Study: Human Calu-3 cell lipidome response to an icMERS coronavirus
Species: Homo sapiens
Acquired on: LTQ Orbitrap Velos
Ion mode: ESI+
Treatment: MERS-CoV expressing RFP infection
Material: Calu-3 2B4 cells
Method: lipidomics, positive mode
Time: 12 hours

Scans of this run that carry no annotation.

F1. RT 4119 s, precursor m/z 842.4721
<peaks>
825.755 100%;
495.491 55%;
521.518 48%;
597.546 38%;
625.591 28%;
569.495 22%;
392.315 12%;
825.051 10%;
313.253 10%;
543.532 6%;
287.219 5%;
451.450 5%;
807.745 5%;
571.537 4%;
184.018 4%;
295.205 4%;
782.717 4%;
476.480 4%
</peaks>

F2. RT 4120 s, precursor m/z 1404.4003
<peaks>
237.079 100%;
239.076 62%;
238.078 38%;
364.655 22%;
874.148 21%;
547.062 20%;
256.861 20%;
383.801 18%;
862.827 18%;
493.788 18%;
252.030 18%;
959.068 18%;
393.856 17%;
688.812 17%;
419.968 17%;
437.290 16%;
125.860 15%
</peaks>

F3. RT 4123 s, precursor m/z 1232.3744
<peaks>
311.062 100%;
355.148 54%;
371.164 41%;
681.508 40%;
429.212 38%;
281.062 35%;
1201.434 34%;
459.242 33%;
356.118 31%;
607.013 30%;
755.301 30%;
372.174 29%;
1215.265 29%;
312.139 29%;
385.267 27%;
1126.405 27%;
533.318 27%;
608.336 27%
</peaks>

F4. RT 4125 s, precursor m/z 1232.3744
<peaks>
311.132 100%;
355.062 93%;
681.112 81%;
429.113 60%;
371.087 55%;
1125.305 47%;
607.276 44%;
341.019 43%;
445.194 42%;
903.363 39%;
385.206 37%;
977.353 36%;
459.262 34%;
1214.227 31%;
533.239 31%;
503.196 30%;
1051.214 29%;
281.081 28%
</peaks>

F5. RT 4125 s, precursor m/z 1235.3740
<peaks>
237.079 100%;
238.079 31%;
239.075 18%;
223.062 8%;
207.068 7%;
207.032 4%;
221.085 4%
</peaks>

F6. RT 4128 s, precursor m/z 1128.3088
<peaks>
221.084 100%;
281.051 83%;
355.069 81%;
341.017 77%;
149.045 60%;
225.042 49%;
359.028 41%;
299.061 41%;
356.070 36%;
342.018 32%;
285.009 31%;
147.066 30%;
207.032 26%;
282.051 25%;
266.999 25%;
222.085 22%;
239.095 21%;
415.036 21%
</peaks>

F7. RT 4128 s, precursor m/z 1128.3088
<peaks>
221.084 100%;
355.069 99%;
281.051 90%;
341.017 89%;
149.045 52%;
225.043 50%;
359.028 48%;
299.061 46%;
285.009 31%;
415.036 29%;
147.065 27%;
207.032 26%;
239.095 24%;
266.999 23%;
400.984 23%;
429.088 21%;
326.966 13%;
344.975 10%
</peaks>

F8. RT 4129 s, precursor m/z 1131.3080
<peaks>
221.084 100%;
281.051 81%;
149.045 67%;
355.069 66%;
341.017 61%;
225.042 49%;
356.070 48%;
342.018 42%;
299.061 38%;
282.051 36%;
359.028 35%;
357.067 34%;
222.085 32%;
343.015 32%;
147.065 31%;
207.032 28%;
285.009 27%;
239.095 26%
</peaks>

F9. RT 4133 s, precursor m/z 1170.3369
<peaks>
561.516 100%;
1135.629 97%;
1110.167 88%;
1112.039 80%;
1117.541 68%;
910.893 68%;
590.193 67%;
996.018 65%;
1096.251 59%;
573.591 51%;
1084.566 46%;
930.096 45%;
585.586 45%;
982.085 43%;
1111.141 43%;
1152.362 42%;
1068.200 40%;
771.763 36%
</peaks>

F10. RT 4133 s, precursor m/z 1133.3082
<peaks>
221.084 100%;
149.045 82%;
281.051 69%;
357.067 64%;
343.015 58%;
341.017 53%;
355.069 51%;
356.070 50%;
225.043 50%;
283.048 49%;
223.081 46%;
342.018 44%;
222.085 44%;
282.051 41%;
147.065 40%;
299.061 37%;
359.030 31%;
358.068 30%
</peaks>

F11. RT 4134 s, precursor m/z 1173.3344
<peaks>
612.716 100%;
1131.272 92%;
1084.924 89%;
590.485 78%;
1132.361 72%;
1126.733 70%;
576.502 70%;
1157.605 52%;
562.307 50%;
1155.358 49%;
366.356 49%;
547.495 48%;
1089.261 47%;
1165.711 46%;
879.768 46%;
960.844 42%;
782.749 40%;
567.809 40%
</peaks>

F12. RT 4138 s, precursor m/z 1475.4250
<peaks>
1426.343 100%;
1425.600 31%
</peaks>

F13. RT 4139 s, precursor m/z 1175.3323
<peaks>
1126.369 100%;
1157.012 45%;
919.799 35%;
1111.733 25%;
1158.247 24%;
313.178 23%;
616.553 20%;
1114.113 19%;
1033.986 18%;
776.918 17%;
1087.096 16%;
1162.762 16%;
1160.640 15%;
977.933 14%;
1129.730 14%;
608.757 14%;
1090.700 13%;
1131.889 13%
</peaks>

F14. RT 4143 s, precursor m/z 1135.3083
<peaks>
149.045 100%;
283.048 80%;
343.015 70%;
221.084 69%;
225.043 68%;
223.081 64%;
147.066 63%;
281.051 55%;
282.051 54%;
151.041 49%;
227.039 47%;
287.007 40%;
361.026 40%;
344.015 40%;
299.061 37%;
284.048 37%;
268.996 36%;
357.066 36%
</peaks>

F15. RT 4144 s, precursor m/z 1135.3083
<peaks>
357.089 100%;
432.134 99%;
431.099 97%;
358.080 72%;
433.104 69%;
359.084 57%;
356.090 55%;
430.126 51%;
355.082 50%;
343.028 44%;
434.104 42%;
429.127 41%;
506.162 34%;
283.031 31%;
1118.172 27%;
281.000 26%;
344.022 25%;
507.144 24%
</peaks>

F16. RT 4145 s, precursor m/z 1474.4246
<peaks>
1425.303 100%;
1424.111 11%
</peaks>

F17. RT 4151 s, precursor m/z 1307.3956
<peaks>
237.079 100%;
238.079 23%;
239.076 10%;
223.064 10%;
207.068 8%;
225.043 5%
</peaks>

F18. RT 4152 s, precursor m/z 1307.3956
<peaks>
355.081 100%;
311.112 86%;
1290.288 76%;
1053.354 70%;
1127.350 70%;
371.185 57%;
979.472 50%;
385.197 50%;
1201.390 49%;
683.391 48%;
905.417 47%;
1220.246 44%;
429.129 43%;
1275.401 41%;
904.678 39%;
607.326 38%;
312.145 37%;
281.139 36%
</peaks>

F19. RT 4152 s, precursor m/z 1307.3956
<peaks>
311.151 100%;
355.098 74%;
1289.167 57%;
1052.285 57%;
371.170 51%;
356.113 44%;
429.170 44%;
1200.332 42%;
459.144 42%;
385.207 41%;
341.028 40%;
1126.341 38%;
608.299 37%;
682.326 36%;
607.238 35%;
978.299 30%;
756.184 28%;
1125.671 28%
</peaks>

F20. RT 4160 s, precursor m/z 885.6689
<peaks>
885.673 100%;
184.073 6%;
185.077 1%;
272.102 1%
</peaks>

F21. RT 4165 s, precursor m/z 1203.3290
<peaks>
221.084 100%;
281.051 88%;
341.017 71%;
355.069 63%;
149.045 56%;
225.043 52%;
299.061 48%;
359.029 46%;
147.065 31%;
207.032 30%;
342.018 29%;
239.095 29%;
266.998 27%;
282.051 26%;
285.008 26%;
356.069 23%;
415.039 22%;
222.084 18%
</peaks>

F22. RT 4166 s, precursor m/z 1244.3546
<peaks>
665.947 100%;
1227.131 88%;
1228.323 69%;
1187.020 65%;
665.094 60%;
1186.240 59%;
1199.031 52%;
1210.469 47%;
1194.745 45%;
1201.163 43%;
852.932 42%;
559.375 41%;
648.650 40%;
520.209 37%;
433.336 35%;
581.790 34%;
617.490 33%;
580.668 31%
</peaks>

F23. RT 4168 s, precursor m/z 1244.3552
<peaks>
1187.166 100%;
1092.557 69%;
683.523 64%;
1242.436 62%;
616.545 55%;
1036.049 51%;
581.729 48%;
1196.384 45%;
770.394 44%;
1188.034 38%;
1226.010 38%;
664.937 31%;
932.969 31%;
825.598 24%;
614.790 23%;
657.930 21%;
298.120 20%;
1103.811 19%
</peaks>

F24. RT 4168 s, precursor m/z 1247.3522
<peaks>
1238.537 100%;
1193.589 57%;
656.658 55%;
1173.842 35%;
1212.282 34%;
1195.458 31%;
1229.334 31%;
1077.750 30%;
1119.758 26%;
1189.157 26%;
1242.782 25%;
609.292 25%;
1094.110 25%;
858.762 23%;
580.452 22%;
640.541 21%;
781.538 20%;
635.598 19%
</peaks>

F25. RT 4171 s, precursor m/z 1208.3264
<peaks>
431.134 100%;
357.081 72%;
505.197 61%;
432.133 60%;
429.140 54%;
430.147 52%;
355.101 51%;
433.112 51%;
356.092 51%;
343.055 50%;
283.032 47%;
281.037 39%;
506.180 38%;
358.087 37%;
507.239 35%;
282.018 29%;
504.170 29%;
359.099 27%
</peaks>

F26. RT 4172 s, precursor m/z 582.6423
<peaks>
582.646 100%;
325.366 34%;
563.632 34%;
297.334 32%;
296.331 25%;
324.362 22%;
353.397 18%;
564.635 17%;
269.303 15%;
268.300 14%;
352.394 10%;
326.369 7%;
298.338 6%;
354.400 5%;
329.361 4%;
301.330 3%;
300.326 3%;
328.358 2%
</peaks>

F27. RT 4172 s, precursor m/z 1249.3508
<peaks>
1200.227 100%;
641.604 28%;
1189.260 24%;
652.486 13%;
1161.229 12%;
518.658 12%;
624.663 11%;
1112.031 10%;
1231.368 10%;
1247.355 8%;
637.638 8%;
1235.507 8%;
991.112 7%;
546.642 7%;
625.380 7%;
655.422 6%;
869.111 5%;
1232.186 5%
</peaks>

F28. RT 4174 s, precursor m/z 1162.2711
<peaks>
581.642 100%;
582.645 67%;
580.639 44%;
583.648 11%
</peaks>

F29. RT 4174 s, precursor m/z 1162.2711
<peaks>
581.744 100%;
582.573 54%;
580.935 54%
</peaks>

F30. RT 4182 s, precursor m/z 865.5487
<peaks>
491.542 100%;
473.517 64%;
339.967 14%;
847.865 7%;
806.733 6%;
848.676 6%
</peaks>

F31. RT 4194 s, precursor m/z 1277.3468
<peaks>
221.084 100%;
281.051 91%;
341.016 65%;
225.043 60%;
149.045 59%;
355.069 51%;
299.060 40%;
359.028 35%;
285.009 31%;
147.065 29%;
207.032 29%;
239.095 27%;
356.070 24%;
342.015 23%;
266.998 20%;
326.965 18%;
415.036 17%;
357.067 16%
</peaks>

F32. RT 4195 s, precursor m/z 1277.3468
<peaks>
221.084 100%;
281.051 96%;
341.017 72%;
355.069 66%;
149.045 56%;
225.043 53%;
299.061 52%;
285.008 37%;
359.028 37%;
415.036 29%;
207.032 28%;
147.066 27%;
400.982 24%;
239.094 23%;
282.052 23%;
266.999 22%;
342.018 21%;
356.072 20%
</peaks>

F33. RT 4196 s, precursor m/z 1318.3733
<peaks>
1301.264 100%;
684.865 70%;
1264.051 61%;
1302.291 56%;
894.485 54%;
1296.465 52%;
1287.395 45%;
731.517 44%;
723.780 43%;
738.475 36%;
1261.738 35%;
1306.493 35%;
1266.991 35%;
470.370 34%;
1283.566 33%;
1275.202 32%;
1218.531 31%;
578.524 30%
</peaks>

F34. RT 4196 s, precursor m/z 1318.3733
<peaks>
1301.172 100%;
1300.220 89%;
1260.712 80%;
1301.811 63%;
1046.183 54%;
1274.358 51%;
1261.526 46%;
903.855 45%;
1285.574 45%;
708.576 43%;
1262.624 40%;
1225.013 38%;
644.561 30%;
1228.058 28%;
1259.126 27%;
1304.460 26%;
1226.198 26%;
1283.293 24%
</peaks>

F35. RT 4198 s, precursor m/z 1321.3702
<peaks>
1303.398 100%;
1163.251 97%;
635.803 71%;
906.331 66%;
1079.113 56%;
1161.414 48%;
1039.912 43%;
1247.144 39%;
1304.576 37%;
488.531 36%;
757.592 36%;
1313.536 35%;
1062.154 35%;
1010.803 31%;
1279.131 31%;
1135.163 29%;
1241.795 27%;
898.634 27%
</peaks>

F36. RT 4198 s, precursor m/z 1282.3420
<peaks>
221.084 100%;
149.044 84%;
281.051 66%;
283.048 51%;
357.066 51%;
343.014 50%;
225.042 48%;
282.052 47%;
299.061 46%;
147.066 44%;
223.079 42%;
207.032 41%;
341.018 41%;
356.070 39%;
342.017 39%;
301.059 35%;
222.086 34%;
284.047 33%
</peaks>

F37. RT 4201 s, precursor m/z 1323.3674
<peaks>
1274.433 100%;
1305.419 81%;
1264.887 63%;
1273.620 61%;
1272.684 59%;
1263.261 53%;
1315.220 36%;
739.663 28%;
1306.448 26%;
1193.976 26%;
1277.091 25%;
1249.223 24%;
1040.214 24%;
567.700 21%;
1287.473 21%;
1280.159 20%;
483.410 20%;
755.548 20%
</peaks>

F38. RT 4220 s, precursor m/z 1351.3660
<peaks>
221.084 100%;
281.051 86%;
341.017 68%;
149.045 65%;
355.069 62%;
225.042 60%;
299.061 46%;
359.028 37%;
285.009 32%;
207.032 29%;
147.065 26%;
266.999 26%;
415.036 25%;
282.051 24%;
239.094 23%;
342.018 23%;
400.984 23%;
356.070 21%
</peaks>

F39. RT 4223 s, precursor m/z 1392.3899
<peaks>
1375.419 100%;
1334.514 75%;
784.579 75%;
1336.319 63%;
1356.583 56%;
469.672 53%;
1332.711 52%;
1325.640 51%;
1327.385 46%;
1382.576 46%;
1340.309 45%;
1338.736 43%;
1218.066 43%;
1124.113 42%;
602.787 42%;
1309.726 41%;
1291.861 37%;
1142.668 36%
</peaks>

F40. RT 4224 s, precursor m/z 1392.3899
<peaks>
1327.565 100%;
1340.648 53%;
1374.494 44%;
1334.594 43%;
1262.387 42%;
1356.604 37%;
1330.889 35%;
802.636 34%;
1353.558 29%;
810.787 28%;
1346.105 25%;
1216.125 24%;
1342.302 23%;
1176.300 22%;
924.715 22%;
628.979 19%;
672.558 19%;
753.874 18%
</peaks>

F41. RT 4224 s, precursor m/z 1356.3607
<peaks>
431.096 100%;
357.064 73%;
355.045 59%;
356.098 57%;
429.113 55%;
430.083 55%;
432.094 47%;
343.004 42%;
358.071 34%;
433.119 29%;
505.138 27%;
341.021 27%;
283.018 20%;
341.970 20%;
503.194 20%;
507.191 19%;
327.070 19%;
506.163 17%
</peaks>

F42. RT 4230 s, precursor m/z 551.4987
<peaks>
239.211 100%;
266.273 42%;
265.254 39%;
211.202 31%;
237.253 23%;
238.257 22%;
212.182 20%;
123.071 19%;
137.078 19%;
476.546 13%;
240.226 13%;
151.094 12%;
267.259 12%;
248.257 11%;
322.324 11%;
221.216 11%;
135.050 10%;
247.206 10%
</peaks>

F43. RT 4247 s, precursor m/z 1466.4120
<peaks>
858.807 100%;
859.917 85%;
1407.386 55%;
1449.276 30%;
1393.551 28%;
1429.458 25%;
1435.577 21%;
802.760 20%;
605.463 20%;
1391.469 19%;
1335.437 17%;
914.960 16%;
1406.499 15%;
849.529 14%;
1214.279 14%;
608.953 13%;
587.874 13%;
1401.293 11%
</peaks>

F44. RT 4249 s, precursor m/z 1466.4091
<peaks>
858.706 100%;
1242.488 20%;
864.496 17%;
1346.469 13%;
1406.661 12%;
845.690 11%;
821.712 10%;
1448.563 10%;
877.565 9%;
807.912 6%;
1430.089 5%;
1408.644 5%
</peaks>

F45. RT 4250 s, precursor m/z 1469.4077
<peaks>
1451.294 100%;
1408.693 80%;
762.466 53%;
1451.970 53%;
858.789 51%;
832.717 44%;
1438.208 42%;
594.540 39%;
1293.063 28%;
892.850 25%;
862.089 24%;
1409.429 22%;
604.651 22%;
859.679 22%;
860.563 18%;
796.691 17%;
608.756 17%;
1442.402 17%
</peaks>

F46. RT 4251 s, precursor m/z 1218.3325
<peaks>
609.673 100%;
610.676 64%;
608.670 45%;
611.680 10%
</peaks>

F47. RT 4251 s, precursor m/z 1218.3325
<peaks>
609.225 100%;
609.943 92%;
610.699 52%
</peaks>

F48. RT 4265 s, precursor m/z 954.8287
<peaks>
937.849 100%;
936.845 40%;
654.623 39%;
655.624 30%;
604.617 25%;
605.620 18%;
653.632 16%;
671.587 15%;
627.607 14%;
673.583 12%;
603.622 10%;
607.609 9%;
606.702 7%;
919.865 6%;
608.620 6%;
578.618 5%;
680.653 5%;
681.662 5%
</peaks>

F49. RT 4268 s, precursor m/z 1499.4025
<peaks>
429.168 100%;
355.081 59%;
430.142 48%;
503.085 44%;
341.039 30%;
431.067 30%;
504.088 26%;
1467.195 26%;
356.094 24%;
1466.285 18%;
415.047 18%;
505.134 14%;
327.013 13%;
343.008 12%;
324.983 12%;
359.004 10%;
357.142 10%;
651.321 6%
</peaks>

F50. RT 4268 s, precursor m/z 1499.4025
<peaks>
429.079 100%;
355.067 77%;
503.165 47%;
430.083 39%;
341.014 33%;
356.167 19%;
1466.416 15%;
342.058 15%;
325.080 14%;
504.062 12%;
327.053 10%;
415.109 10%;
369.137 9%;
1465.106 6%;
326.088 6%;
359.038 5%;
578.389 5%;
1481.840 4%
</peaks>

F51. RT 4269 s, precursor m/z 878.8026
<peaks>
578.694 100%;
579.561 67%;
604.675 42%;
605.605 35%;
577.769 35%;
861.843 19%;
603.702 13%;
860.854 8%
</peaks>

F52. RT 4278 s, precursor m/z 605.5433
<peaks>
265.282 100%;
266.256 71%;
247.268 22%;
530.609 22%;
322.332 19%;
321.320 18%;
248.264 17%;
267.247 17%;
340.363 13%;
339.361 11%;
135.055 10%;
531.593 9%;
149.088 9%;
341.339 6%;
151.097 6%;
293.363 6%;
323.388 5%;
165.128 5%
</peaks>

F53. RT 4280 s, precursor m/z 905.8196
<peaks>
605.627 100%;
606.586 74%;
604.665 55%;
888.832 30%;
905.818 24%;
603.632 14%;
621.541 4%;
649.584 4%
</peaks>

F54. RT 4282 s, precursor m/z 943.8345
<peaks>
925.961 100%;
926.905 79%;
593.696 24%;
643.620 22%;
925.107 21%;
592.618 18%;
642.693 12%;
644.680 11%;
641.703 11%;
908.095 10%;
594.741 9%;
655.768 9%;
659.705 8%;
615.646 8%;
605.683 8%;
630.694 7%;
701.708 7%;
640.464 6%
</peaks>

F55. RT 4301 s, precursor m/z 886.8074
<peaks>
869.858 100%;
538.590 35%;
539.584 27%;
613.648 18%;
869.114 16%;
612.619 14%;
537.617 13%;
627.618 6%;
629.664 4%;
602.575 4%
</peaks>

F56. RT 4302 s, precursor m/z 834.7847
<peaks>
184.073 100%;
185.077 18%;
186.077 7%
</peaks>

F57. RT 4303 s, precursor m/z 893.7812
<peaks>
563.622 100%;
611.613 46%;
651.598 25%;
593.643 20%;
313.253 16%;
653.622 16%;
592.640 15%;
594.634 13%;
591.622 10%;
875.903 9%;
637.735 7%;
606.644 7%;
579.619 7%;
605.628 7%;
876.870 6%;
619.645 6%;
607.650 6%;
620.640 5%
</peaks>

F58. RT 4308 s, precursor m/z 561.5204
<peaks>
307.286 100%;
289.278 56%;
543.601 40%;
135.010 20%;
149.025 17%;
163.064 15%;
295.238 15%;
177.141 13%;
120.975 12%;
122.999 12%;
279.202 11%;
205.112 11%;
237.217 11%;
219.164 9%;
151.063 9%;
137.062 9%;
191.148 8%;
305.343 7%
</peaks>

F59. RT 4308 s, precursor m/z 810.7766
<peaks>
184.073 100%;
537.487 53%;
551.501 26%;
565.518 10%;
627.536 9%;
146.982 6%;
170.907 5%;
671.766 5%;
665.102 4%;
236.229 4%;
384.274 4%;
440.906 4%
</peaks>

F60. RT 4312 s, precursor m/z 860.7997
<peaks>
184.073 100%;
185.077 21%;
186.077 5%;
267.267 4%
</peaks>
